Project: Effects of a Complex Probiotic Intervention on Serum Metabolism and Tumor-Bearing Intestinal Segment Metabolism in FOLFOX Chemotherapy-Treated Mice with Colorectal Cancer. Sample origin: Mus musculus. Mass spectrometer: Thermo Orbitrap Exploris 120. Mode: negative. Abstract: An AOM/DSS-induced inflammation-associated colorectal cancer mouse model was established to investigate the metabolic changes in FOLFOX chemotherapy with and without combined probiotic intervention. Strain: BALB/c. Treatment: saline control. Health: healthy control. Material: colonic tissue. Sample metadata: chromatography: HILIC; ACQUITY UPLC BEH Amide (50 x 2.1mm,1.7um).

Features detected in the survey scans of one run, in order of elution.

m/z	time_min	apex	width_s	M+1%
255.079	0.66	5.4e5	12	28
90.955	0.66	5.1e5	7	-
307.094	0.66	3.4e5	4	-
91.066	0.66	2.3e5	5	-
82.057	0.66	2.2e5	6	-
90.842	0.66	2.2e5	6	-
293.095	0.66	1.9e5	4	-
415.215	0.67	8.9e5	6	-
101.060	0.67	6.9e5	3	-
392.227	0.67	6.3e5	7	-
165.041	0.67	6.1e5	4	-
90.731	0.67	4.5e5	6	-
475.198	0.67	2.8e5	5	-
957.581	0.67	2.5e5	9	-
201.149	0.67	2.4e5	7	-
946.562	0.67	2.2e5	11	-
817.535	0.67	2.1e5	9	-
114.936	0.67	1.3e5	6	-
954.550	0.67	1.3e5	4	-
446.238	0.68	5.2e5	5	-
776.579	0.68	5.0e5	5	36
125.060	0.68	4.7e5	3	-
324.217	0.68	3.5e5	5	-
327.217	0.68	3.2e5	6	-
179.034	0.68	2.9e5	6	-
227.066	0.69	9.1e5	3	-
788.542	0.69	7.6e5	5	-
804.571	0.69	7.1e5	8	59
290.062	0.69	4.2e5	3	-
119.036	0.69	4.1e5	5	-
287.087	0.69	3.8e5	3	-
802.551	0.69	3.6e5	6	57
87.840	0.69	2.6e5	7	-
188.020	0.69	1.4e5	28	-
87.952	0.69	1.2e5	3	-
159.102	0.70	1.5e6	5	-
131.071	0.70	8.1e5	8	-
415.178	0.70	7.8e5	5	-
157.086	0.70	7.8e5	6	-
542.258	0.70	5.6e5	7	26
75.008	0.70	5.1e5	22	-
702.538	0.70	4.8e5	8	43
495.273	0.70	4.2e5	25	35
397.258	0.70	3.8e5	5	-
929.550	0.70	2.9e5	9	65
501.261	0.70	2.9e5	13	-
381.263	0.70	2.9e5	5	-
281.226	0.70	2.7e5	7	-
673.499	0.70	2.5e5	6	-
432.250	0.70	2.2e5	11	-
297.242	0.70	1.8e5	12	-
920.548	0.70	1.8e5	10	-
525.232	0.70	1.8e5	6	-
565.349	0.70	1.6e5	5	-
269.175	0.70	1.6e5	3	-
103.035	0.70	1.4e5	5	-
349.201	0.70	1.4e5	3	-
294.045	0.70	1.3e5	7	-
716.520	0.71	1.5e6	7	45
477.260	0.71	9.6e5	12	-
472.290	0.71	6.4e5	9	29
712.489	0.71	5.9e5	6	44
373.294	0.71	4.3e5	3	-
311.167	0.71	4.1e5	9	-
152.986	0.71	4.1e5	4	-
347.279	0.71	4.1e5	4	-
494.288	0.71	3.6e5	6	-
470.274	0.71	3.6e5	8	-
446.274	0.71	3.6e5	6	-
779.561	0.71	3.0e5	6	-
91.040	0.71	2.9e5	3	-
541.255	0.71	2.9e5	15	-
411.273	0.71	2.4e5	3	-
257.175	0.71	2.3e5	4	-
905.550	0.71	2.3e5	8	-
191.073	0.71	2.3e5	3	-
674.509	0.71	2.1e5	6	-
686.474	0.71	1.7e5	4	-
297.152	0.71	1.6e5	5	-
378.236	0.71	1.5e5	6	-
444.258	0.71	1.4e5	6	-
339.198	0.71	1.4e5	8	-
229.143	0.71	1.4e5	3	-
209.045	0.71	1.2e5	4	-
819.549	0.73	1.3e6	9	58
793.534	0.73	1.1e6	9	51
449.289	0.73	5.5e5	3	-
795.543	0.73	5.4e5	8	-
481.315	0.73	4.4e5	3	-
688.490	0.73	4.2e5	7	40
789.546	0.73	3.8e5	5	-
244.082	0.73	3.7e5	10	-
239.128	0.73	2.7e5	6	-
112.003	0.73	2.6e5	30	-
451.245	0.73	2.4e5	11	-
933.585	0.73	2.2e5	8	-
921.579	0.73	2.1e5	7	85
517.255	0.73	1.7e5	16	-
255.249	0.73	1.6e5	8	-
518.274	0.73	1.3e5	5	-
121.991	0.73	1.3e5	25	-
116.035	0.73	1.2e5	22	-
320.097	0.73	1.2e5	10	-
225.112	0.74	8.0e5	5	-
304.102	0.74	8.0e5	7	-
846.577	0.74	7.1e5	6	80
286.092	0.74	6.0e5	7	-
792.535	0.74	5.1e5	5	-
949.612	0.74	3.3e5	5	-
494.272	0.74	3.2e5	9	-
931.568	0.74	2.3e5	6	-
895.544	0.74	2.3e5	6	-
276.036	0.74	2.1e5	19	-
898.570	0.74	2.1e5	7	-
72.993	0.74	2.1e5	29	-
90.018	0.74	1.6e5	10	-
455.263	0.74	1.5e5	9	-
473.273	0.74	1.4e5	10	-
148.033	0.74	1.4e5	12	-
265.147	0.74	1.3e5	10	-
74.024	0.74	1.2e5	20	-
392.118	0.75	1.1e6	5	13
130.014	0.75	5.6e5	21	-
340.079	0.75	4.5e5	9	-
433.217	0.75	4.4e5	3	-
296.991	0.75	3.2e5	10	-
162.040	0.75	2.9e5	15	-
260.040	0.75	2.2e5	5	-
947.597	0.75	2.2e5	5	-
342.075	0.75	1.6e5	5	-
872.596	0.75	1.6e5	9	-
904.553	0.75	1.3e5	5	-
544.273	0.75	1.3e5	6	-
91.055	0.76	6.7e5	4	-
135.045	0.76	3.8e5	5	-
122.982	0.76	3.1e5	7	-
868.565	0.76	1.8e5	4	-
796.548	0.76	1.7e5	11	-
118.014	0.77	7.8e5	17	-
250.056	0.77	5.2e5	17	-
314.017	0.77	4.9e5	9	-
249.062	0.77	3.6e5	4	-
172.024	0.77	3.4e5	9	-
932.585	0.77	2.2e5	9	-
375.183	0.77	1.8e5	7	-
329.028	0.77	1.6e5	8	-
908.555	0.77	1.3e5	6	-
187.133	0.78	6.1e5	5	-
170.996	0.78	4.8e5	5	-
80.965	0.78	4.5e5	10	-
211.133	0.78	3.3e5	3	-
293.050	0.78	3.0e5	7	-
443.096	0.78	2.8e5	7	-
82.954	0.78	2.3e5	27	-
919.548	0.78	1.4e5	5	-
428.085	0.79	1.3e6	11	18
122.970	0.79	3.2e5	14	-
897.559	0.79	3.0e5	7	-
164.035	0.79	2.2e5	7	-
413.162	0.79	2.0e5	13	-
348.027	0.79	1.8e5	15	-
906.537	0.79	1.7e5	8	-
93.973	0.79	1.7e5	11	-
300.033	0.79	1.5e5	6	-
138.986	0.79	1.4e5	6	-
187.959	0.79	1.2e5	8	-
183.015	0.80	1.1e6	17	-
145.014	0.80	5.7e5	21	-
169.011	0.80	5.3e5	10	-
83.013	0.80	3.8e5	20	-
479.299	0.80	3.2e5	3	-
171.986	0.80	3.1e5	7	-
100.012	0.80	2.0e5	23	-
668.302	0.80	1.9e5	15	-
197.006	0.80	1.8e5	7	-
513.201	0.80	1.6e5	11	-
425.085	0.80	1.6e5	14	-
80.916	0.80	1.2e5	17	-
112.012	0.80	1.1e5	13	-
382.061	0.81	6.7e5	13	14
674.314	0.81	5.0e5	11	-
330.012	0.81	4.2e5	9	-
622.264	0.81	3.6e5	11	-
312.986	0.81	2.5e5	11	-
254.067	0.81	2.1e5	11	-
184.985	0.81	2.0e5	9	-
312.002	0.81	1.3e5	13	-
701.313	0.81	1.3e5	9	-
285.270	0.81	1.2e5	7	-
247.984	0.81	1.2e5	5	-
163.025	0.81	1.1e5	5	-
252.590	0.81	1.1e5	11	-
415.178	0.83	7.0e5	3	-
122.970	0.83	2.6e5	13	-
361.234	0.83	1.6e5	15	-
96.009	0.83	1.5e5	19	-
241.045	0.83	1.3e5	25	-
703.328	0.83	1.1e5	5	-
465.284	0.84	8.8e5	3	33
393.226	0.84	4.1e5	7	-
297.073	0.84	3.4e5	23	-
468.258	0.84	3.2e5	3	-
143.071	0.84	3.1e5	3	-
363.250	0.84	2.4e5	18	-
103.023	0.84	2.2e5	15	-
327.996	0.84	1.8e5	7	-
485.220	0.84	1.8e5	3	-
179.055	0.84	1.5e5	16	-
689.312	0.84	1.4e5	9	-
315.001	0.85	1.5e6	13	14
85.029	0.85	7.9e5	23	-
365.034	0.85	5.4e5	13	-
405.263	0.85	4.5e5	4	-
130.022	0.85	3.3e5	21	-
381.029	0.85	2.8e5	12	-
128.035	0.85	2.6e5	24	-
483.253	0.85	2.1e5	11	-
156.066	0.85	1.7e5	21	-
298.961	0.85	1.7e5	6	-
195.086	0.85	1.2e5	3	-
165.005	0.86	1.4e6	5	-
347.024	0.86	1.2e6	14	-
282.008	0.86	6.5e5	5	-
154.025	0.86	5.3e5	5	-
198.028	0.86	3.4e5	5	-
290.944	0.86	3.4e5	15	-
502.140	0.86	3.3e5	5	-
358.006	0.86	2.5e5	3	-
389.057	0.86	2.2e5	3	-
393.028	0.86	2.0e5	4	-
95.025	0.86	1.8e5	19	-
373.980	0.86	1.7e5	3	-
145.086	0.86	1.7e5	6	-
114.055	0.86	1.6e5	18	-
307.028	0.86	1.5e5	4	-
235.104	0.86	1.4e5	4	-
201.112	0.86	1.2e5	3	-
644.246	0.86	1.2e5	9	-
283.950	0.86	1.2e5	6	-
224.041	0.86	1.1e5	5	-
222.963	0.87	3.2e5	17	-
671.300	0.87	3.0e5	14	38
297.982	0.87	2.9e5	5	-
383.045	0.87	2.6e5	11	-
238.009	0.87	2.6e5	26	-
219.989	0.87	1.5e5	13	-
265.055	0.87	1.4e5	13	-
288.011	0.87	1.3e5	15	-
675.296	0.88	1.4e6	12	-
471.240	0.88	3.2e5	7	-
331.053	0.88	3.2e5	12	-
181.011	0.88	2.2e5	15	-
337.235	0.88	2.0e5	19	-
288.928	0.88	1.5e5	17	-
382.959	0.88	1.3e5	3	-
182.988	0.88	1.1e5	17	-
272.038	0.89	2.7e5	19	-
238.937	0.89	1.7e5	17	-
270.985	0.89	1.2e5	4	-
257.077	0.90	9.1e5	5	-
376.305	0.90	5.2e5	3	-
282.028	0.90	2.9e5	5	-
158.060	0.90	1.7e5	19	-
764.520	0.90	1.6e5	18	-
679.269	0.90	1.2e5	5	-
369.006	0.90	1.2e5	11	-
183.986	0.90	1.1e5	11	-
324.072	0.91	7.9e5	10	-
481.255	0.91	6.1e5	14	26
565.274	0.91	5.2e5	12	30
676.300	0.91	5.0e5	11	26
117.055	0.91	4.6e5	9	-
320.072	0.91	4.1e5	5	-
581.248	0.91	2.7e5	9	-
351.114	0.91	2.6e5	5	-
255.011	0.91	2.5e5	17	-
147.066	0.91	2.3e5	7	-
271.074	0.91	1.8e5	4	-
158.988	0.91	1.4e5	14	-
90.027	0.91	1.2e5	15	-
669.284	0.91	1.1e5	6	-
497.287	0.93	1.5e6	25	-
568.249	0.93	6.5e5	9	20
673.281	0.93	5.0e5	12	27
587.282	0.93	3.5e5	6	31
469.256	0.93	3.0e5	16	-
142.020	0.93	2.3e5	19	-
240.035	0.93	2.3e5	15	-
117.928	0.93	2.3e5	24	-
607.254	0.93	1.9e5	11	-
603.252	0.93	1.7e5	8	-
237.060	0.93	1.6e5	10	-
552.259	0.93	1.2e5	3	-
472.244	0.93	1.1e5	13	-
433.226	0.93	1.1e5	8	-
582.326	0.94	1.4e6	5	19
195.065	0.94	1.2e6	9	11
565.300	0.94	1.1e6	5	32
473.287	0.94	9.2e5	7	34
583.306	0.94	8.0e5	5	39
492.235	0.94	7.4e5	7	29
476.260	0.94	6.3e5	7	-
489.259	0.94	6.1e5	7	34
451.304	0.94	5.8e5	7	34
783.575	0.94	5.2e5	3	57
479.299	0.94	3.9e5	4	27
72.009	0.94	3.1e5	25	-
455.282	0.94	3.0e5	5	-
805.559	0.94	2.1e5	3	-
413.266	0.94	1.9e5	8	-
351.055	0.94	1.7e5	9	-
191.013	0.94	1.5e5	19	-
501.281	0.94	1.5e5	4	-
604.307	0.94	1.4e5	5	-
491.239	0.94	1.2e5	8	-
569.331	0.95	1.1e6	7	35
118.040	0.95	4.5e5	14	-
584.222	0.95	4.4e5	11	-
196.985	0.95	1.7e5	16	-
181.050	0.95	1.5e5	5	-
281.088	0.95	1.4e5	6	-
571.264	0.95	1.4e5	7	-
422.188	0.95	1.4e5	6	-
325.076	0.95	1.3e5	7	-
174.991	0.95	1.3e5	16	-
620.282	0.95	1.2e5	4	-
203.022	0.95	1.1e5	13	-
446.238	0.96	5.8e5	11	21
574.284	0.96	2.8e5	6	-
561.289	0.96	2.1e5	6	-
468.220	0.96	1.9e5	7	-
368.082	0.96	1.8e5	11	-
557.258	0.96	1.8e5	5	-
577.212	0.96	1.4e5	6	-
669.200	0.96	1.4e5	7	-
85.004	0.96	1.4e5	19	-
775.535	0.96	1.3e5	5	-
478.265	0.96	1.1e5	9	-
294.178	0.96	1.1e5	10	-
512.267	0.97	1.3e5	11	-
331.248	0.97	1.1e5	12	-
159.029	0.98	8.4e5	11	-
113.024	0.98	6.8e5	11	-
97.004	0.98	2.5e5	36	-
323.072	0.98	2.5e5	15	-
575.266	0.98	2.1e5	7	-
159.965	0.98	2.0e5	11	-
119.016	0.98	1.7e5	23	-
235.973	0.98	1.6e5	16	-
293.062	0.98	1.5e5	19	-
219.977	0.98	1.5e5	13	-
484.194	0.98	1.3e5	6	-
217.970	0.98	1.1e5	11	-
97.029	0.98	1.0e5	8	-
265.066	0.99	8.9e5	5	-
201.025	0.99	7.3e5	18	-
143.991	0.99	5.6e5	13	-
262.092	0.99	4.8e5	5	-
131.034	0.99	4.7e5	11	-
432.222	0.99	4.2e5	19	-
541.336	0.99	3.4e5	10	38
465.244	0.99	2.5e5	7	-
376.087	0.99	2.1e5	3	-
594.362	0.99	2.1e5	4	-
175.024	0.99	2.1e5	19	-
154.947	0.99	1.9e5	17	-
481.220	0.99	1.7e5	7	-
597.302	0.99	1.5e5	21	-
112.040	0.99	1.4e5	3	-
114.933	0.99	1.2e5	13	-
223.020	0.99	1.1e5	10	-
257.986	0.99	1.1e5	4	-
326.186	0.99	1.1e5	11	-
100.004	1.00	5.5e5	15	-
138.970	1.00	2.2e5	33	-
199.022	1.00	1.4e5	12	-
179.038	1.00	1.3e5	14	-
479.230	1.00	1.3e5	6	-
231.942	1.00	1.1e5	5	-
178.043	1.00	1.1e5	9	-
144.030	1.01	3.4e5	24	-
172.957	1.01	2.7e5	17	-
247.058	1.01	2.6e5	5	-
121.065	1.01	1.7e5	5	-
203.011	1.01	1.6e5	4	-
243.898	1.01	1.4e5	5	-
275.051	1.01	1.4e5	5	-
101.980	1.01	1.1e5	7	-
557.346	1.01	1.1e5	3	-
217.002	1.03	1.0e6	15	8
392.227	1.03	2.4e5	13	-
187.037	1.03	1.7e5	3	-
223.926	1.03	1.5e5	14	-
258.024	1.03	1.4e5	11	-
514.323	1.03	1.3e5	4	-
161.913	1.03	1.3e5	15	-
366.132	1.03	1.1e5	5	-
162.939	1.04	7.8e5	11	-
114.019	1.04	3.5e5	27	-
212.040	1.04	1.7e5	9	-
